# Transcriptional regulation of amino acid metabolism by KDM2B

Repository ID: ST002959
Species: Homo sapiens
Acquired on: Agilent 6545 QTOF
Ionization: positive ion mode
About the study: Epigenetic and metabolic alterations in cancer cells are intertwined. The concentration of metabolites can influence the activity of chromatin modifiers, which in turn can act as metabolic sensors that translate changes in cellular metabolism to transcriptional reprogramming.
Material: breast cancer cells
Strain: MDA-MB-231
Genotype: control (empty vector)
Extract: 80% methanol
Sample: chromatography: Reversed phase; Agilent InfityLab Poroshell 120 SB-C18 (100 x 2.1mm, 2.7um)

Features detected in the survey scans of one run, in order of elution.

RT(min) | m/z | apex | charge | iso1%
9.50 | 139.111 | 1.5e5 | - | -
9.51 | 135.080 | 6.2e5 | - | -
9.51 | 325.120 | 3.3e5 | 1 | 16
9.51 | 262.201 | 2.6e5 | - | -
9.51 | 158.154 | 1.9e5 | - | -
9.51 | 371.195 | 1.7e5 | - | -
9.52 | 251.185 | 2.0e5 | - | -
9.52 | 167.106 | 2.0e5 | - | -
9.53 | 335.221 | 1.2e6 | 2 | 30
9.53 | 366.201 | 6.1e5 | 1 | 23
9.53 | 652.412 | 3.4e5 | 1 | 33
9.53 | 326.709 | 1.8e5 | - | -
9.56 | 180.159 | 1.2e6 | - | -
9.56 | 107.070 | 4.3e5 | - | -
9.56 | 101.096 | 3.6e5 | - | -
9.57 | 252.197 | 4.1e5 | - | -
9.57 | 292.174 | 1.7e5 | - | -
9.59 | 381.111 | 4.7e5 | 1 | 20
9.59 | 320.206 | 2.5e5 | 1 | 18
9.60 | 611.271 | 3.2e5 | 2 | 74
9.60 | 285.600 | 1.7e5 | - | -
9.61 | 161.096 | 2.6e5 | - | -
9.61 | 288.180 | 2.5e5 | - | -
9.61 | 619.269 | 1.5e5 | 2 | 81
9.63 | 295.941 | 7.9e5 | 3 | 67
9.63 | 346.221 | 4.0e5 | - | -
9.63 | 104.107 | 3.9e5 | - | -
9.63 | 443.408 | 3.6e5 | 2 | 56
9.63 | 375.097 | 2.7e5 | - | -
9.63 | 398.174 | 2.7e5 | 1 | 21
9.63 | 316.211 | 2.0e5 | - | -
9.64 | 285.265 | 3.8e5 | - | -
9.64 | 335.105 | 2.1e5 | - | -
9.66 | 183.077 | 1.4e6 | 1 | 14
9.66 | 254.102 | 7.0e5 | - | -
9.66 | 282.133 | 5.5e5 | - | -
9.66 | 213.112 | 3.5e5 | - | -
9.66 | 228.136 | 1.8e5 | - | -
9.67 | 290.195 | 4.0e5 | - | -
9.67 | 296.610 | 1.6e5 | - | -
9.69 | 262.165 | 3.8e5 | - | -
9.69 | 288.195 | 2.3e5 | - | -
9.70 | 304.211 | 1.9e5 | - | -
9.70 | 218.138 | 1.6e5 | - | -
9.71 | 195.087 | 2.9e5 | - | -
9.71 | 390.248 | 1.5e5 | - | -
9.72 | 290.597 | 2.3e5 | 3 | 68
9.74 | 360.237 | 2.8e5 | 1 | 24
9.75 | 232.154 | 6.9e5 | 1 | 11
9.75 | 169.085 | 6.3e5 | - | -
9.75 | 141.091 | 3.9e5 | - | -
9.75 | 113.060 | 3.6e5 | - | -
9.75 | 204.122 | 2.4e5 | - | -
9.78 | 236.185 | 1.2e6 | 1 | 11
9.78 | 101.060 | 1.2e6 | - | -
9.78 | 357.235 | 9.0e5 | 2 | 32
9.78 | 208.154 | 7.0e5 | - | -
9.78 | 125.096 | 6.1e5 | 1 | 11
9.78 | 151.111 | 5.4e5 | - | -
9.78 | 131.107 | 3.4e5 | - | -
9.79 | 479.286 | 1.3e6 | 1 | 25
9.79 | 205.003 | 5.9e5 | - | -
9.79 | 258.169 | 4.3e5 | - | -
9.79 | 303.227 | 2.6e5 | - | -
9.79 | 246.206 | 2.5e5 | 1 | 14
9.79 | 93.070 | 2.0e5 | - | -
9.80 | 130.987 | 1.5e5 | - | -
9.81 | 404.264 | 2.5e5 | 1 | 26
9.81 | 358.222 | 1.7e5 | 1 | 21
9.83 | 309.228 | 7.5e5 | 1 | 17
9.83 | 134.996 | 4.2e5 | - | -
9.83 | 211.096 | 2.1e5 | - | -
9.83 | 256.153 | 1.6e5 | - | -
9.83 | 213.159 | 1.6e5 | - | -
9.84 | 893.476 | 4.6e5 | 2 | 103
9.84 | 167.022 | 2.8e5 | - | -
9.87 | 376.233 | 5.0e5 | - | -
9.87 | 215.127 | 4.4e5 | - | -
9.87 | 276.180 | 4.2e5 | 1 | 11
9.87 | 248.148 | 2.8e5 | - | -
9.87 | 153.127 | 2.3e5 | - | -
9.88 | 260.185 | 7.5e5 | 1 | 10
9.88 | 555.286 | 5.5e5 | 1 | 23
9.88 | 348.201 | 2.4e5 | - | -
9.88 | 229.143 | 2.1e5 | - | -
9.88 | 195.101 | 2.0e5 | - | -
9.91 | 385.174 | 1.7e5 | - | -
9.91 | 197.117 | 1.6e5 | - | -
9.93 | 217.143 | 8.4e5 | 1 | 14
9.93 | 400.121 | 8.1e5 | 1 | 22
9.93 | 377.044 | 5.5e5 | 1 | 21
9.93 | 189.112 | 5.0e5 | - | -
9.93 | 203.127 | 4.0e5 | - | -
9.93 | 123.080 | 3.6e5 | - | -
9.93 | 211.093 | 1.5e5 | - | -
9.93 | 486.006 | 1.5e5 | 1 | 35
9.94 | 296.083 | 4.1e5 | - | -
9.94 | 234.170 | 1.5e5 | - | -
9.95 | 243.087 | 3.7e5 | - | -
9.98 | 868.138 | 5.1e5 | 3 | 116
9.98 | 290.159 | 2.8e5 | 1 | 17
9.98 | 404.227 | 1.6e5 | 1 | 35
9.99 | 111.080 | 1.8e5 | - | -
10.00 | 379.248 | 5.7e5 | 2 | 36
10.00 | 136.021 | 2.2e5 | - | -
10.04 | 304.175 | 1.9e5 | - | -
10.05 | 552.290 | 7.3e5 | 3 | 91
10.05 | 827.930 | 1.8e5 | 2 | 103
10.07 | 230.175 | 3.5e5 | 1 | 17
10.07 | 316.226 | 1.6e5 | - | -
10.08 | 213.148 | 2.4e5 | - | -
10.08 | 195.138 | 2.1e5 | 1 | 17
10.08 | 258.206 | 2.0e5 | - | -
10.12 | 190.143 | 3.1e5 | - | -
10.12 | 218.174 | 1.5e5 | - | -
10.14 | 478.106 | 3.6e5 | 1 | 27
10.14 | 234.205 | 3.0e5 | - | -
10.15 | 510.045 | 1.7e5 | 1 | 31
10.18 | 180.102 | 1.7e5 | - | -
10.18 | 452.202 | 1.5e5 | 1 | 36
10.19 | 450.168 | 3.0e5 | 1 | 19
10.19 | 136.021 | 2.1e5 | - | -
10.19 | 416.154 | 1.8e5 | - | -
10.20 | 262.164 | 3.6e5 | - | -
10.20 | 306.190 | 2.9e5 | 1 | 16
10.20 | 200.164 | 2.5e5 | - | -
10.21 | 334.221 | 5.0e5 | - | -
10.21 | 401.261 | 4.3e5 | 2 | 33
10.21 | 316.211 | 1.7e5 | 1 | 18
10.21 | 300.180 | 1.6e5 | - | -
10.21 | 208.133 | 1.5e5 | - | -
10.22 | 304.211 | 3.7e5 | 1 | 16
10.22 | 374.216 | 2.4e5 | - | -
10.22 | 290.195 | 2.1e5 | 1 | 21
10.22 | 251.046 | 1.8e5 | 1 | 17
10.22 | 211.180 | 1.7e5 | - | -
10.22 | 652.583 | 1.6e5 | 2 | 71
10.25 | 402.248 | 2.0e5 | 1 | 22
10.25 | 465.222 | 2.0e5 | 2 | 53
10.26 | 362.216 | 4.3e5 | 1 | 18
10.26 | 83.086 | 3.8e5 | - | -
10.26 | 314.128 | 1.8e5 | - | -
10.26 | 130.987 | 1.5e5 | - | -
10.27 | 425.784 | 4.5e5 | 2 | 49
10.27 | 158.154 | 2.1e5 | - | -
10.27 | 229.191 | 2.0e5 | - | -
10.28 | 126.128 | 2.8e5 | - | -
10.29 | 143.143 | 2.9e5 | - | -
10.29 | 940.431 | 2.7e5 | 3 | 139
10.29 | 129.127 | 2.2e5 | - | -
10.31 | 111.117 | 1.1e6 | - | -
10.31 | 214.191 | 2.4e5 | - | -
10.34 | 334.185 | 3.7e5 | - | -
10.35 | 335.009 | 3.4e5 | - | -
10.35 | 200.183 | 2.1e5 | - | -
10.39 | 241.203 | 6.6e5 | 2 | 32
10.40 | 392.227 | 2.9e5 | 1 | 24
10.40 | 423.275 | 2.6e5 | 2 | 42
10.40 | 203.127 | 1.7e5 | - | -
10.41 | 189.112 | 1.6e5 | - | -
10.42 | 456.124 | 9.1e5 | 1 | 22
10.42 | 420.258 | 3.1e5 | 1 | 25
10.44 | 177.148 | 3.0e5 | - | -
10.45 | 783.406 | 1.3e6 | 3 | 122
10.46 | 258.169 | 1.5e5 | - | -
10.47 | 264.143 | 2.7e5 | - | -
10.47 | 304.175 | 1.7e5 | - | -
10.48 | 271.238 | 1.6e5 | - | -
10.48 | 292.211 | 1.5e5 | - | -
10.51 | 394.206 | 3.4e5 | 1 | 21
10.51 | 233.164 | 1.6e5 | - | -
10.52 | 285.216 | 1.7e5 | - | -
10.54 | 735.361 | 3.1e5 | 3 | 108
10.54 | 227.174 | 2.3e5 | - | -
10.54 | 163.133 | 2.1e5 | - | -
10.55 | 160.005 | 5.4e5 | - | -
10.55 | 316.211 | 1.9e5 | - | -
10.56 | 771.436 | 8.1e5 | 2 | 80
10.56 | 191.154 | 2.3e5 | - | -
10.56 | 994.785 | 1.9e5 | 3 | 111
10.56 | 217.137 | 1.8e5 | - | -
10.56 | 203.121 | 1.7e5 | - | -
10.56 | 139.075 | 1.7e5 | - | -
10.56 | 334.221 | 1.5e5 | - | -
10.58 | 330.227 | 1.9e5 | 1 | 21
10.58 | 143.106 | 1.7e5 | - | -
10.59 | 445.287 | 2.5e5 | 2 | 41
10.60 | 260.185 | 3.3e5 | - | -
10.60 | 131.085 | 1.8e5 | - | -
10.63 | 304.211 | 3.0e5 | - | -
10.65 | 448.289 | 2.4e5 | 2 | 43
10.65 | 183.101 | 1.8e5 | - | -
10.66 | 242.174 | 7.5e5 | 1 | 17
10.66 | 287.232 | 4.6e5 | - | -
10.67 | 177.148 | 2.6e5 | - | -
10.68 | 197.128 | 2.0e5 | - | -
10.69 | 689.349 | 2.3e5 | 2 | 66
10.69 | 689.100 | 1.9e5 | 2 | 131
10.72 | 494.223 | 2.5e5 | 1 | 23
10.73 | 528.146 | 1.7e5 | 1 | 26
10.74 | 230.175 | 3.6e5 | - | -
10.74 | 205.133 | 1.7e5 | - | -
10.75 | 261.217 | 1.1e6 | - | -
10.75 | 198.149 | 9.5e5 | - | -
10.76 | 456.124 | 9.7e5 | 1 | 24
10.76 | 183.149 | 4.5e5 | 1 | 10
10.76 | 467.300 | 2.3e5 | 2 | 46
10.78 | 322.185 | 4.1e5 | 1 | 17
10.78 | 277.128 | 2.0e5 | - | -
10.78 | 272.185 | 1.6e5 | - | -
10.79 | 334.185 | 2.3e5 | - | -
10.81 | 666.879 | 7.7e5 | 2 | 86
10.81 | 350.216 | 4.2e5 | 1 | 20
10.81 | 290.195 | 1.9e5 | - | -
10.82 | 255.169 | 3.1e5 | 1 | 14
10.85 | 480.744 | 1.7e5 | 2 | 41
10.86 | 472.231 | 5.2e5 | 2 | 49
10.89 | 185.153 | 2.6e5 | - | -
10.89 | 136.062 | 2.1e5 | - | -
10.90 | 147.138 | 3.8e5 | - | -
10.90 | 200.164 | 3.6e5 | - | -
10.92 | 489.313 | 1.6e5 | 2 | 64
10.93 | 372.239 | 1.8e5 | - | -
10.93 | 501.182 | 1.8e5 | - | -
10.94 | 478.106 | 6.4e5 | 1 | 24
10.94 | 297.089 | 4.4e5 | 1 | 12
10.94 | 472.120 | 3.0e5 | 1 | 19
10.94 | 510.045 | 2.8e5 | 1 | 23
10.94 | 864.486 | 1.6e5 | 2 | 81
10.95 | 352.132 | 6.6e5 | 1 | 17
10.96 | 219.047 | 1.4e6 | 1 | 14
10.96 | 264.105 | 1.2e6 | 1 | 16
10.96 | 404.264 | 2.1e5 | 1 | 30
10.96 | 251.073 | 1.5e5 | - | -
10.98 | 425.137 | 1.6e5 | - | -
10.99 | 679.436 | 1.0e6 | 1 | 37
10.99 | 340.222 | 3.5e5 | 2 | 38
11.01 | 117.091 | 1.0e6 | - | -
11.03 | 231.158 | 1.7e5 | - | -
11.05 | 220.154 | 3.1e5 | - | -
11.05 | 123.055 | 2.8e5 | - | -
11.06 | 663.857 | 4.3e5 | 2 | 41
11.06 | 233.116 | 3.9e5 | - | -
11.06 | 884.474 | 3.5e5 | 3 | 145
11.06 | 663.609 | 3.3e5 | 2 | 117
11.06 | 185.153 | 3.2e5 | - | -
11.07 | 227.127 | 4.3e5 | 1 | 13
11.08 | 202.180 | 5.7e5 | - | -
11.10 | 299.232 | 4.0e5 | - | -
11.10 | 425.137 | 1.9e5 | - | -
11.12 | 274.201 | 5.4e5 | 1 | 16
11.12 | 243.159 | 3.4e5 | - | -
11.12 | 229.143 | 3.1e5 | - | -
11.12 | 123.080 | 2.6e5 | - | -
11.13 | 463.207 | 3.2e5 | - | -
11.14 | 246.169 | 2.3e5 | - | -
11.14 | 131.010 | 1.5e5 | - | -
11.16 | 103.131 | 4.8e5 | - | -
11.16 | 91.056 | 2.9e5 | - | -
11.16 | 292.174 | 2.1e5 | - | -
11.16 | 158.154 | 2.1e5 | - | -
11.17 | 255.169 | 1.3e6 | 1 | 14
11.19 | 204.122 | 6.7e5 | - | -
11.19 | 113.060 | 5.2e5 | - | -
11.20 | 196.132 | 5.7e5 | - | -
11.20 | 145.989 | 2.2e5 | - | -
11.20 | 224.163 | 2.0e5 | - | -
11.21 | 416.265 | 2.2e5 | 1 | 19
11.21 | 216.159 | 1.6e5 | - | -
11.22 | 220.154 | 1.1e6 | 1 | 10
11.22 | 231.158 | 7.5e5 | - | -
11.22 | 260.185 | 6.8e5 | 1 | 12
11.22 | 203.127 | 3.6e5 | - | -
11.22 | 217.143 | 3.1e5 | - | -
11.22 | 248.185 | 1.5e5 | - | -
11.23 | 183.101 | 1.6e5 | - | -
11.24 | 137.096 | 2.5e5 | - | -
11.24 | 508.264 | 1.7e5 | 1 | 33
11.26 | 105.070 | 4.3e5 | - | -
11.26 | 295.096 | 3.0e5 | 1 | 17
11.26 | 276.216 | 1.9e5 | - | -
11.28 | 179.063 | 1.3e6 | - | -
11.28 | 172.976 | 5.2e5 | - | -
11.28 | 191.154 | 2.2e5 | - | -
11.29 | 136.021 | 3.2e5 | - | -
11.29 | 699.884 | 2.5e5 | 2 | 87
11.29 | 112.112 | 1.9e5 | - | -
11.30 | 91.039 | 2.5e5 | - | -
11.30 | 365.254 | 2.4e5 | - | -
11.30 | 235.169 | 2.2e5 | - | -
11.30 | 176.093 | 1.9e5 | - | -
11.31 | 128.107 | 4.2e5 | - | -
11.31 | 89.079 | 3.4e5 | - | -
11.31 | 337.223 | 1.6e5 | - | -
11.33 | 304.211 | 2.7e5 | 1 | 17
11.33 | 255.158 | 1.9e5 | - | -
11.34 | 183.149 | 6.5e5 | 1 | 13
11.34 | 276.180 | 5.4e5 | - | -
11.34 | 259.153 | 1.5e5 | - | -
11.35 | 241.143 | 1.5e5 | - | -
11.35 | 798.827 | 1.5e5 | - | -
11.37 | 816.034 | 1.6e5 | - | -
11.38 | 235.143 | 4.8e5 | - | -
11.38 | 1019.791 | 2.3e5 | 2 | 116
11.38 | 816.234 | 2.2e5 | - | -
11.38 | 390.248 | 1.8e5 | - | -
11.38 | 816.437 | 1.5e5 | - | -
11.40 | 243.206 | 8.3e5 | 1 | 17
11.42 | 206.211 | 5.6e5 | - | -
11.42 | 1020.043 | 2.5e5 | - | -
11.43 | 105.091 | 1.1e6 | 1 | 6
11.43 | 183.135 | 5.4e5 | - | -
11.43 | 101.096 | 4.1e5 | - | -
11.44 | 163.111 | 4.5e5 | 1 | 11
11.44 | 420.319 | 3.5e5 | - | -
11.44 | 351.212 | 3.2e5 | 2 | 26
11.44 | 259.237 | 2.9e5 | - | -
11.44 | 268.201 | 2.6e5 | - | -
11.44 | 460.292 | 2.3e5 | 1 | 24
11.44 | 959.874 | 1.9e5 | - | -
11.44 | 959.474 | 1.8e5 | - | -
11.44 | 237.148 | 1.6e5 | - | -
11.46 | 214.089 | 1.3e6 | 1 | 10
11.46 | 960.078 | 1.6e5 | - | -
11.46 | 231.116 | 1.5e5 | - | -
11.46 | 362.751 | 1.5e5 | - | -
11.47 | 409.385 | 1.9e5 | - | -
11.47 | 819.247 | 1.8e5 | - | -
11.47 | 369.078 | 1.7e5 | - | -
11.48 | 173.028 | 5.0e5 | - | -
11.49 | 172.976 | 5.3e5 | - | -
11.50 | 383.180 | 3.3e5 | 1 | 23
11.50 | 428.239 | 2.7e5 | 1 | 21
11.50 | 400.207 | 2.1e5 | - | -
11.50 | 819.044 | 2.0e5 | - | -
11.50 | 909.938 | 1.6e5 | - | -
11.51 | 846.065 | 2.2e5 | - | -
11.51 | 569.981 | 2.1e5 | 3 | 127
11.51 | 779.609 | 1.7e5 | - | -
11.53 | 155.106 | 1.1e6 | 1 | 9
11.53 | 940.071 | 1.9e5 | - | -
11.54 | 165.091 | 3.2e5 | - | -
11.56 | 845.963 | 3.2e5 | - | -
11.56 | 769.514 | 2.7e5 | - | -
11.57 | 91.039 | 2.4e5 | - | -
11.57 | 97.065 | 2.2e5 | - | -
11.58 | 769.241 | 3.3e5 | - | -
11.60 | 183.149 | 8.1e5 | 1 | 9
11.60 | 231.158 | 3.5e5 | - | -
11.60 | 184.985 | 3.1e5 | - | -
11.60 | 153.127 | 1.9e5 | - | -
11.60 | 276.216 | 1.8e5 | - | -
11.61 | 769.332 | 3.7e5 | - | -
11.61 | 705.222 | 2.6e5 | - | -
11.61 | 857.468 | 2.0e5 | - | -
11.64 | 769.150 | 3.3e5 | - | -
11.64 | 939.849 | 1.8e5 | - | -
11.65 | 235.169 | 2.0e5 | - | -
11.65 | 504.319 | 1.8e5 | - | -
11.67 | 211.180 | 2.1e5 | - | -
11.67 | 239.127 | 1.7e5 | - | -
11.68 | 355.201 | 1.6e5 | 1 | 32
11.68 | 939.958 | 1.5e5 | - | -
11.69 | 220.154 | 2.4e5 | - | -
11.69 | 131.010 | 1.7e5 | - | -
11.70 | 217.143 | 5.0e5 | - | -
11.70 | 203.127 | 4.4e5 | - | -
11.70 | 248.185 | 1.9e5 | - | -
11.71 | 788.196 | 2.3e5 | 2 | 61
11.71 | 714.726 | 1.6e5 | - | -
11.71 | 939.738 | 1.6e5 | - | -
11.72 | 177.090 | 3.4e5 | - | -
11.72 | 846.166 | 1.8e5 | - | -
11.74 | 197.164 | 6.3e5 | 1 | 13
11.74 | 408.258 | 1.7e5 | - | -
11.75 | 211.096 | 3.6e5 | - | -
11.76 | 162.988 | 2.8e5 | - | -
11.76 | 769.241 | 2.7e5 | - | -
11.77 | 599.548 | 2.9e5 | 1 | 37
11.77 | 316.247 | 2.3e5 | - | -
11.79 | 123.080 | 3.2e5 | - | -
11.79 | 144.138 | 3.1e5 | - | -
11.81 | 97.101 | 2.6e5 | - | -
11.81 | 217.065 | 1.7e5 | - | -
11.82 | 143.106 | 2.1e5 | - | -
11.82 | 266.195 | 2.1e5 | - | -
11.82 | 846.066 | 1.6e5 | - | -
11.84 | 749.477 | 1.5e5 | 1 | 41
11.85 | 375.243 | 3.4e5 | 2 | 42
11.88 | 184.169 | 3.8e5 | - | -
11.88 | 252.156 | 2.3e5 | - | -
11.88 | 226.179 | 2.0e5 | - | -
11.89 | 244.190 | 9.5e5 | 1 | 18
11.89 | 229.143 | 2.3e5 | - | -
11.89 | 317.243 | 1.8e5 | - | -
11.89 | 166.159 | 1.7e5 | - | -
11.89 | 259.190 | 1.6e5 | - | -
11.90 | 125.986 | 3.8e5 | - | -
11.90 | 304.211 | 2.5e5 | 1 | 16
11.90 | 218.174 | 1.6e5 | - | -
